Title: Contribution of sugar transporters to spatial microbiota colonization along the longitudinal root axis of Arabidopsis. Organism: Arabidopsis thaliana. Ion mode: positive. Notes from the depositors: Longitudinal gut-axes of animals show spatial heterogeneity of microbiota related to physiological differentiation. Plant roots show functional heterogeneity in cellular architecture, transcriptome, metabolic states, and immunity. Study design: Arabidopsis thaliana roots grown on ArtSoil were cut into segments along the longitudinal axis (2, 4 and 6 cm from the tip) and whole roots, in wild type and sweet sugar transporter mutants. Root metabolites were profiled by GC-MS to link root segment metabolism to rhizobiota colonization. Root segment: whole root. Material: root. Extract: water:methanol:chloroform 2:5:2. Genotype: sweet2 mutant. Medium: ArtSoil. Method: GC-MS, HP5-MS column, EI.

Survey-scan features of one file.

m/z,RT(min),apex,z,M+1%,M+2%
157.0,24.68,5.3e3,-,-,-
231.1,24.68,4.6e3,-,-,-
320.1,24.68,4.4e3,-,-,-
333.1,24.68,2.6e3,-,-,-
369.1,24.68,2.1e3,-,-,-
345.1,24.68,2.0e3,-,-,-
233.0,24.68,1.9e3,-,-,-
321.1,24.68,1.8e3,1,34,-
415.0,24.68,1.7e3,1,44,-
451.2,24.69,1.6e4,1,42,24
243.1,24.69,1.2e4,-,-,-
319.1,24.69,8.6e3,-,-,-
257.0,24.69,4.8e3,1,26,-
305.1,24.69,4.0e3,-,-,-
130.0,24.69,3.7e3,-,-,-
155.0,24.69,3.6e3,-,-,-
232.0,24.69,2.8e3,-,-,-
317.1,24.69,2.6e3,-,-,-
332.1,24.69,2.5e3,-,-,-
215.1,24.69,2.5e3,-,-,-
306.1,24.69,2.3e3,-,-,-
171.0,24.69,2.3e3,-,-,-
247.0,24.69,1.9e3,-,-,-
293.0,24.69,1.8e3,1,30,-
189.0,24.69,6.1e3,-,-,-
117.0,24.69,5.3e3,-,-,-
230.1,24.69,5.0e3,-,-,-
203.1,24.69,3.7e3,-,-,-
291.1,24.69,3.0e3,-,-,-
259.1,24.69,2.8e3,-,-,-
450.2,24.69,2.5e3,-,-,-
101.0,24.69,2.0e3,-,-,-
246.0,24.69,1.9e3,-,-,-
99.0,24.94,1.8e3,-,-,-
192.0,24.94,4.2e3,-,-,-
237.1,24.95,2.6e3,-,-,-
179.0,24.95,5.4e3,-,-,-
219.0,24.95,5.2e3,1,26,-
236.0,24.95,5.0e3,-,-,-
488.4,24.96,2.7e3,1,46,13
238.1,24.96,2.4e3,-,-,-
385.3,25.46,2.0e3,1,35,-
145.0,25.48,2.0e3,-,-,-
313.1,25.48,1.8e3,-,-,-
129.0,25.49,7.1e3,-,-,-
97.0,25.77,2.5e3,-,-,-
156.0,25.78,2.1e3,-,-,-
221.1,25.84,8.7e3,1,27,22
355.1,25.84,7.8e3,1,38,28
429.1,25.84,5.2e3,-,-,-
503.1,25.85,1.8e3,-,-,-
430.1,25.85,2.8e3,-,-,-
295.1,25.85,2.7e3,-,-,-
316.2,25.93,7.1e3,-,-,-
175.1,25.94,3.8e3,-,-,-
156.0,26.11,1.9e3,-,-,-
95.0,26.36,1.8e3,-,-,-
219.0,26.55,3.0e3,-,-,-
576.5,26.56,2.4e3,1,56,20
183.1,26.68,2.4e3,1,21,-
